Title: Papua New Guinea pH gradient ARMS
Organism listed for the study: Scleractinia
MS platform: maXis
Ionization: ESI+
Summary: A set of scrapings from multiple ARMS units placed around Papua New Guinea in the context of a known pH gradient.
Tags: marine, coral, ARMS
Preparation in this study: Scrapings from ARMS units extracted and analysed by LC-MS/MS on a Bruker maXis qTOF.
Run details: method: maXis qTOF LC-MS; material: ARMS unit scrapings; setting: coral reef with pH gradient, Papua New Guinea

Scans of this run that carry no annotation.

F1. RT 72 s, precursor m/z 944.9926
mz,intensity
135.004,100
183.058,65
403.136,88
544.187,54
545.827,56
684.810,81
705.102,68
722.960,37
756.731,47
807.540,29
827.719,47
867.662,74
871.165,40
944.982,40

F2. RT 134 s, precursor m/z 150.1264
mz,intensity
99.043,17
105.053,16
107.072,17
108.075,12
117.072,11
120.080,34
121.088,11
131.075,9
132.084,18
134.096,74
134.942,15
135.104,100
135.175,4
136.105,12
146.999,12
150.126,10

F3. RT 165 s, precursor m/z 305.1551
mz,intensity
101.071,14
136.075,15
146.060,13
148.063,13
152.095,12
155.043,20
156.078,11
158.103,9
159.015,21
164.069,14
167.070,13
169.909,19
169.982,12
171.073,11
173.016,11
177.025,18
194.908,10
196.939,15
199.050,10
216.034,14
217.033,16
219.037,9
224.905,14
226.900,10
227.059,13
233.896,12
247.978,15
248.853,10
250.079,10
252.945,22
261.125,12
262.917,10
271.909,9
284.066,13
292.990,9
305.156,100

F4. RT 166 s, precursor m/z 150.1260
mz,intensity
68.959,8
91.060,9
93.073,7
94.068,7
97.992,6
106.065,7
107.068,11
108.075,7
120.081,28
122.093,10
123.100,7
133.062,9
134.095,55
135.102,100
136.104,17
150.123,19

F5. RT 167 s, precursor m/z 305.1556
mz,intensity
100.989,9
114.056,6
120.080,8
121.068,5
126.072,7
132.079,7
134.942,6
149.992,10
161.045,7
162.026,6
166.012,9
168.078,6
181.087,7
181.106,7
184.934,8
189.942,7
196.086,6
200.007,10
207.985,10
211.933,8
212.963,9
213.094,8
215.056,6
221.910,6
226.901,7
227.876,7
228.956,8
230.159,6
244.948,6
244.976,6
246.952,7
259.047,6
263.900,6
278.941,7
286.073,6
305.156,100

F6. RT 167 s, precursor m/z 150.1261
mz,intensity
90.975,8
92.059,9
93.073,8
107.074,9
109.091,6
116.931,13
120.080,25
134.096,94
134.940,8
135.104,100
136.109,12
136.175,4
137.108,8
148.115,8
150.127,16

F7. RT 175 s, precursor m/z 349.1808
mz,intensity
70.102,7
104.052,9
108.083,14
126.056,10
130.049,8
138.060,6
139.996,9
151.995,17
152.086,14
155.043,16
170.101,13
171.999,17
174.923,14
185.069,11
188.081,9
201.151,13
205.085,10
208.036,12
212.133,9
214.907,11
218.881,12
220.870,13
241.042,12
243.070,6
243.110,13
262.975,15
272.086,13
282.014,8
282.074,11
297.089,9
303.137,9
307.089,9
310.026,9
341.049,13
341.262,9
349.181,100

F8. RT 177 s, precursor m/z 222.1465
mz,intensity
54.019,6
100.937,8
103.056,10
105.033,9
105.069,13
106.036,8
109.035,11
110.976,10
112.934,9
116.067,8
118.947,9
119.086,10
121.065,100
122.069,13
129.956,10
131.047,9
133.067,11
134.947,7
135.081,13
136.949,11
136.965,6
141.936,9
145.088,12
147.007,8
152.931,12
154.904,8
162.934,11
182.893,9
211.936,8

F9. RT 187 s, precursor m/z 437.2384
mz,intensity
113.068,12
120.080,14
129.104,14
132.038,12
155.073,22
156.098,14
181.065,12
187.114,12
195.078,28
195.119,12
211.102,17
215.137,14
248.094,19
248.854,12
250.080,14
250.921,14
256.207,15
258.131,11
269.049,23
272.146,14
281.172,15
282.154,17
283.024,15
283.135,16
284.023,13
284.120,14
288.106,17
291.127,20
313.198,14
339.170,19
351.992,11
352.882,12
399.234,14
422.226,14
435.202,16
437.233,100

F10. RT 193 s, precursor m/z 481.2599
mz,intensity
91.058,5
106.053,4
115.089,6
141.001,6
150.026,4
170.029,5
173.086,4
180.033,6
188.923,5
194.081,4
197.101,5
203.100,4
205.090,4
217.124,4
237.023,4
241.070,4
244.126,7
246.748,4
272.040,5
280.112,4
293.065,5
315.039,4
315.135,5
318.930,5
325.004,5
325.133,4
325.234,5
327.928,5
334.986,4
337.215,5
368.701,5
379.804,4
395.275,4
415.286,5
466.682,4
481.261,100

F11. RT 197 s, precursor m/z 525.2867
mz,intensity
102.056,13
131.002,10
155.117,15
187.067,12
189.084,16
191.068,15
201.119,9
203.049,10
222.156,15
229.145,13
239.161,9
253.021,9
281.099,10
294.181,12
301.123,10
319.115,12
324.051,9
324.918,8
334.112,10
340.174,10
343.062,13
346.662,9
349.000,9
361.188,10
362.892,9
394.101,12
396.261,13
405.882,9
408.082,8
423.155,10
427.271,8
441.908,10
449.669,9
455.206,9
460.554,12
525.290,100

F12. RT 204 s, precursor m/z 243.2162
mz,intensity
95.086,96
96.092,26
97.076,15
101.949,10
108.058,18
112.101,14
112.922,15
113.097,34
114.103,100
114.959,19
115.107,19
121.013,13
130.122,35
131.122,14
133.028,12
133.977,14
136.124,11
142.123,17
143.121,14
148.007,13
153.106,12
158.968,12
161.024,19
164.947,13
168.039,13
182.907,13
182.945,13
183.185,68
184.170,96
186.170,14
199.118,15
201.204,12
204.083,13
226.192,13
235.094,12
243.213,11

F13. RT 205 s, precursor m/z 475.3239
mz,intensity
107.965,10
112.907,8
129.100,12
133.046,7
162.916,6
179.977,7
189.095,7
201.125,7
202.083,6
204.066,5
212.104,6
216.146,7
223.061,8
223.921,7
228.119,6
230.183,7
243.123,8
247.024,8
266.924,7
276.927,8
279.077,6
280.992,7
312.174,6
321.130,9
334.116,7
335.146,7
340.017,6
341.236,10
362.919,9
365.125,9
377.241,5
417.207,8
433.199,10
459.667,6
467.560,6
475.326,100

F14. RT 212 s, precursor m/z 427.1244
mz,intensity
128.039,21
136.045,20
154.033,16
157.958,16
174.098,20
180.942,15
188.114,14
189.113,16
196.010,17
199.053,19
224.962,16
227.071,15
255.016,19
261.126,16
268.118,20
270.958,19
274.168,18
296.054,20
315.884,16
316.918,17
322.015,20
328.992,17
330.922,15
336.904,17
342.233,21
344.039,15
360.137,14
369.186,20
377.071,20
384.075,18
385.082,16
410.248,16
412.104,30
414.086,18
425.188,15
427.122,100

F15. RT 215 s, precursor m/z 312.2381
mz,intensity
90.983,11
91.055,18
95.073,14
98.059,17
100.049,54
101.055,15
107.090,20
109.104,19
115.004,12
125.093,14
126.027,22
127.976,14
129.102,14
135.961,14
137.096,19
138.102,16
149.053,14
151.045,19
154.098,23
154.998,15
158.920,14
160.036,19
194.076,10
196.168,100
197.173,62
198.992,17
214.199,16
214.916,12
220.090,14
221.925,14
226.975,11
232.942,21
239.100,12
252.177,11
257.013,13
267.934,13

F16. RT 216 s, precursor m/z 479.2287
mz,intensity
126.023,13
158.061,13
183.106,12
210.946,14
242.959,17
247.130,12
249.967,12
253.075,11
260.114,12
263.113,16
265.140,17
269.052,14
272.123,12
277.140,15
287.127,12
287.181,13
292.145,14
293.141,14
303.179,11
314.200,12
321.123,100
322.126,27
332.224,17
337.015,13
338.148,12
342.676,16
345.198,11
346.197,15
359.044,12
373.674,15
378.232,11
384.993,15
389.108,12
405.266,18
434.203,21
445.165,12

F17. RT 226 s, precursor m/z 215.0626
mz,intensity
106.065,11
119.032,12
119.066,11
125.985,10
132.069,38
133.076,19
139.079,10
142.058,10
145.070,30
146.077,37
152.072,11
153.083,11
160.086,76
161.094,27
162.086,11
167.093,63
172.083,21
174.101,41
175.110,15
186.026,23
188.116,100
189.122,19
192.042,14
192.134,11
199.041,21
206.050,22
207.049,10
208.051,10
211.978,15
212.981,10
213.180,10
215.066,24

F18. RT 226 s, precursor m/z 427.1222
mz,intensity
101.949,9
145.011,7
160.081,7
160.089,7
164.952,9
165.083,9
174.106,8
187.109,7
188.116,100
189.123,29
192.910,7
197.076,10
224.854,8
254.013,8
254.077,10
258.112,7
265.120,7
277.145,7
281.082,10
299.203,7
319.090,7
319.178,15
320.182,10
322.190,7
323.127,7
329.902,8
333.180,11
348.204,10
348.711,7
349.202,7
365.213,7
392.061,8
400.125,9
412.103,8
425.241,7
427.124,69

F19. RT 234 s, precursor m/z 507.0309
mz,intensity
101.025,10
120.083,14
156.078,12
188.114,26
217.089,13
217.136,15
233.045,15
252.008,13
256.022,12
263.127,15
265.976,15
277.905,14
280.119,12
280.179,13
287.076,10
291.997,10
305.150,17
329.079,14
335.106,11
350.907,13
351.179,11
375.157,13
395.074,14
396.075,14
399.079,10
410.204,14
426.100,13
426.153,16
428.113,12
440.700,16
488.968,14
493.007,11
499.267,15
499.298,14
505.039,69
507.031,100

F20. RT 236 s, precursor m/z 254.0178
mz,intensity
99.988,16
113.099,16
117.998,18
119.060,14
158.075,14
160.088,19
174.106,14
178.033,17
191.032,15
192.033,23
198.030,14
199.050,17
206.049,62
207.046,69
208.054,15
212.941,21
214.066,14
223.992,18
224.986,33
225.983,38
226.991,26
230.986,22
237.997,27
238.996,60
241.012,24
245.006,49
246.004,25
247.004,32
248.008,14
251.091,14
252.008,65
254.018,100

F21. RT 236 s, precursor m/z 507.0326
mz,intensity
133.080,3
139.037,4
142.057,3
173.094,4
188.116,6
189.110,3
202.066,3
211.108,4
225.084,3
252.013,3
254.005,4
265.019,4
267.016,4
282.037,3
312.990,3
334.083,3
337.051,3
342.145,3
345.055,3
356.878,3
398.896,4
413.084,3
427.172,3
427.226,4
447.392,3
476.984,3
485.203,3
487.231,4
488.214,5
491.206,4
492.003,3
494.004,3
504.045,3
504.715,3
505.034,48
507.033,100

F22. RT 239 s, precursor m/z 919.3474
mz,intensity
142.064,76
200.944,83
322.104,61
451.176,74
664.787,94
756.960,100
761.830,87
763.198,85
785.405,81
854.335,76
869.004,70
873.798,93
874.216,37
898.871,67
919.351,81

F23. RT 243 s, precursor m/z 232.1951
mz,intensity
96.084,15
97.062,14
98.015,12
105.067,16
114.916,17
121.103,12
124.115,14
126.092,20
126.125,20
133.002,16
139.039,18
142.990,15
149.011,14
151.037,11
158.932,12
162.954,17
171.060,14
175.003,18
176.972,15
180.035,13
180.100,15
181.169,18
182.998,15
185.037,13
195.030,15
195.178,38
196.172,16
201.071,25
209.194,100
209.221,16
210.182,34
210.951,13
211.883,13
221.067,15
223.189,47
229.989,18

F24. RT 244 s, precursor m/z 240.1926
mz,intensity
101.951,9
104.062,9
117.094,18
119.053,12
119.090,12
135.111,10
140.937,13
149.011,13
152.051,17
154.951,16
155.052,22
156.043,13
160.139,17
161.090,10
166.140,11
170.904,15
173.010,12
173.055,12
174.143,14
180.153,31
183.074,11
191.007,10
194.189,100
195.192,13
208.187,98
209.180,17
210.182,13
211.186,11
217.083,9
222.184,55
222.948,15
223.183,16
223.215,15
227.974,9
231.182,13
240.193,16

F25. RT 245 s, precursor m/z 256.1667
mz,intensity
93.077,14
95.057,16
109.062,10
115.055,17
117.955,5
121.954,13
152.060,33
153.065,12
164.005,4
165.071,23
166.080,11
167.083,100
168.088,24
169.085,15
171.037,16
171.055,14
171.076,12
181.046,14
183.044,12
188.013,6
195.069,17
205.048,13
223.981,13

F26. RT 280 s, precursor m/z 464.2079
mz,intensity
109.110,16
123.083,16
149.133,15
156.060,15
158.081,29
159.115,43
169.095,15
173.136,22
175.146,42
184.090,16
185.107,20
195.108,15
198.107,23
209.127,44
210.131,22
212.123,20
213.167,23
225.157,15
226.168,18
227.142,67
227.176,20
237.161,26
240.104,15
264.150,23
282.894,15
293.220,27
295.209,17
309.250,21
318.202,20
319.241,34
337.249,86
337.310,15
355.263,22
412.283,100
413.290,35
420.212,20

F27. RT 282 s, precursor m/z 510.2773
mz,intensity
107.088,8
126.032,7
159.113,7
160.034,8
189.041,10
205.053,6
248.135,8
254.940,6
283.111,9
295.124,8
328.949,8
337.248,7
339.126,8
348.167,6
364.665,7
394.931,8
398.197,10
412.281,11
429.232,7
430.278,10
439.243,6
440.340,7
446.253,7
456.249,27
457.256,12
472.238,7
474.257,45
474.822,6
476.261,9
477.258,6
485.743,8
504.248,12
504.284,8
505.264,7
508.261,7
510.280,100

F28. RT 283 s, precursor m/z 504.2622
mz,intensity
121.103,10
123.118,8
135.004,10
136.975,11
153.096,10
161.095,9
164.922,10
197.073,9
205.028,9
229.169,10
243.033,11
262.118,9
279.081,12
281.132,10
295.110,9
300.947,12
306.093,9
335.919,9
337.160,8
377.199,12
379.099,8
401.229,8
406.071,9
420.812,10
423.220,9
428.955,9
437.243,11
446.219,10
486.266,25
487.271,13
488.255,8
489.206,9
500.245,12
502.340,10
502.437,10
504.259,100

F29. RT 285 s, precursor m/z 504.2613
mz,intensity
142.936,16
171.027,12
180.934,18
208.102,12
213.006,11
245.135,13
259.037,10
266.138,11
266.911,12
281.009,14
286.968,10
293.137,17
321.912,19
331.187,11
334.065,10
338.096,12
338.171,23
356.953,12
364.745,18
368.922,16
369.068,10
371.139,11
376.198,12
386.880,12
390.852,16
391.124,12
392.191,13
414.204,10
421.147,11
441.188,14
471.912,17
486.186,10
486.265,11
502.241,16
502.348,100
504.269,14

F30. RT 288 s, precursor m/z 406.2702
mz,intensity
105.069,10
115.038,10
125.095,11
131.086,9
135.039,10
143.884,9
155.013,9
163.110,8
173.076,11
180.140,13
191.146,10
197.132,11
205.116,11
208.168,20
209.169,8
217.028,9
222.165,9
223.181,10
224.062,10
232.921,9
272.901,10
293.192,9
295.093,9
303.243,10
311.047,9
320.236,9
325.177,10
329.205,8
330.181,9
345.263,9
346.218,9
349.157,14
358.034,12
362.279,49
363.285,13
406.271,100

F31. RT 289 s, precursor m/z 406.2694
mz,intensity
107.088,17
125.098,18
129.141,22
135.113,15
136.919,15
163.108,17
164.072,19
175.137,18
180.133,17
182.996,16
185.029,18
191.140,18
195.955,29
204.077,15
206.924,16
208.167,85
209.169,16
213.971,22
215.076,24
222.156,16
224.133,19
225.123,32
244.052,15
248.145,23
250.185,18
251.211,16
266.148,22
283.075,18
303.242,19
318.103,24
354.832,18
357.153,17
362.284,68
363.284,28
364.301,19
406.273,100

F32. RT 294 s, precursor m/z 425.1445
mz,intensity
75.105,4
120.085,4
130.072,4
142.066,4
157.079,4
160.119,4
167.045,3
170.059,4
172.070,3
176.082,3
177.047,5
185.888,5
188.923,4
197.073,5
205.909,3
211.120,4
221.146,5
224.066,100
224.099,3
225.070,23
226.023,4
226.072,3
235.937,5
242.077,18
243.077,3
246.874,4
269.140,3
270.127,4
271.204,4
274.921,4
276.061,4
301.068,5
331.231,3
332.206,5
345.297,3
389.155,4

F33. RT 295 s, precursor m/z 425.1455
mz,intensity
108.092,7
111.039,4
133.048,5
145.065,5
160.079,5
163.970,5
170.057,5
182.972,6
202.089,5
214.933,4
222.213,6
223.086,4
224.068,100
225.068,12
226.065,4
231.044,5
242.078,20
246.086,4
252.111,4
253.041,5
258.038,5
263.021,5
277.156,5
282.104,5
324.198,4
331.180,5
347.122,4
354.053,4
356.127,5
366.122,4
386.139,6
387.135,5
392.310,5
408.236,4
422.161,5
423.237,4

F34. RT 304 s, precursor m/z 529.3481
mz,intensity
193.081,16
196.127,14
204.105,17
205.900,16
236.145,14
238.164,13
238.914,14
240.119,17
244.895,15
279.040,11
337.003,10
345.255,13
347.114,14
355.255,13
361.222,20
363.006,15
364.182,13
373.231,15
377.879,13
380.825,11
381.201,12
389.236,12
393.319,14
397.101,16
422.847,11
427.213,15
429.120,10
443.281,13
444.245,14
445.290,27
448.896,18
453.068,15
455.163,14
526.276,15
527.325,24
529.354,100

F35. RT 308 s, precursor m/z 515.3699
mz,intensity
171.068,7
189.166,9
195.064,9
214.175,8
226.160,8
243.946,7
251.129,10
268.168,14
278.924,12
279.094,7
290.886,8
301.037,14
315.011,7
323.034,10
341.137,7
341.895,10
343.139,7
343.221,7
344.132,9
348.160,10
355.188,7
363.226,10
413.285,11
431.113,8
432.168,7
453.051,9
471.181,9
475.216,7
491.854,10
495.064,8
499.333,8
504.742,13
509.070,9
509.362,7
513.357,61
515.370,100

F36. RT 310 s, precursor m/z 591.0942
mz,intensity
107.969,9
116.069,13
147.077,10
158.963,10
164.916,10
185.099,10
205.025,21
219.102,9
223.034,11
247.028,17
277.033,8
291.194,9
298.910,9
341.096,11
346.902,8
356.942,13
360.115,9
363.207,10
367.074,100
368.078,13
385.011,8
385.081,9
387.221,10
406.973,9
411.858,10
425.159,9
431.039,10
435.052,10
474.141,9
490.685,11
491.333,10
522.821,11
531.310,11
545.120,12
576.065,10
591.092,13

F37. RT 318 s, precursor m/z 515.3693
mz,intensity
128.953,15
149.093,25
150.100,16
175.151,19
209.105,19
229.013,15
257.106,17
262.872,14
272.116,13
288.924,16
289.090,14
299.138,17
305.209,18
329.244,13
330.242,13
345.230,18
347.254,14
348.249,15
349.027,17
354.671,22
355.226,14
373.243,12
376.662,19
386.145,13
400.179,15
412.222,14
418.277,18
421.294,16
429.302,29
456.383,13
471.191,15
498.213,15
512.355,12
513.292,17
513.352,37
515.372,100

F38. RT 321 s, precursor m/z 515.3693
mz,intensity
150.094,12
158.960,12
205.156,11
206.930,13
209.117,20
236.093,14
268.096,12
289.851,10
290.862,16
290.889,10
313.120,10
327.135,12
329.239,38
330.246,14
345.245,13
346.247,11
347.252,61
352.179,13
368.059,12
369.190,12
371.135,12
387.867,11
397.311,11
409.164,10
413.299,9
423.142,12
426.029,13
431.308,11
452.848,12
473.690,12
477.153,11
482.061,14
495.338,10
498.377,10
513.354,62
515.368,100

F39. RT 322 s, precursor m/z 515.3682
mz,intensity
193.082,5
209.110,9
209.135,5
245.179,5
249.099,5
255.023,5
259.242,6
271.942,8
282.134,4
310.177,4
316.153,5
328.992,6
329.240,10
331.245,5
345.249,9
347.260,21
360.984,4
371.995,4
382.887,6
387.884,4
392.862,5
396.139,4
402.166,6
408.912,6
412.311,6
415.279,6
429.323,5
431.328,6
432.321,6
469.240,6
495.366,4
496.367,5
497.366,7
503.255,5
513.351,8
515.370,100

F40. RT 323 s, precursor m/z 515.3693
mz,intensity
143.036,12
158.965,11
172.163,14
177.121,13
179.049,11
191.118,12
199.093,13
209.103,18
212.151,13
233.051,11
238.119,18
259.098,12
276.195,12
300.937,14
303.192,12
311.025,12
318.131,12
325.134,13
327.247,14
329.244,15
338.082,12
345.237,63
347.255,25
348.267,18
375.250,18
425.307,15
431.312,12
432.333,14
433.315,16
441.235,11
494.343,15
495.286,11
495.331,12
499.195,15
513.354,41
515.373,100
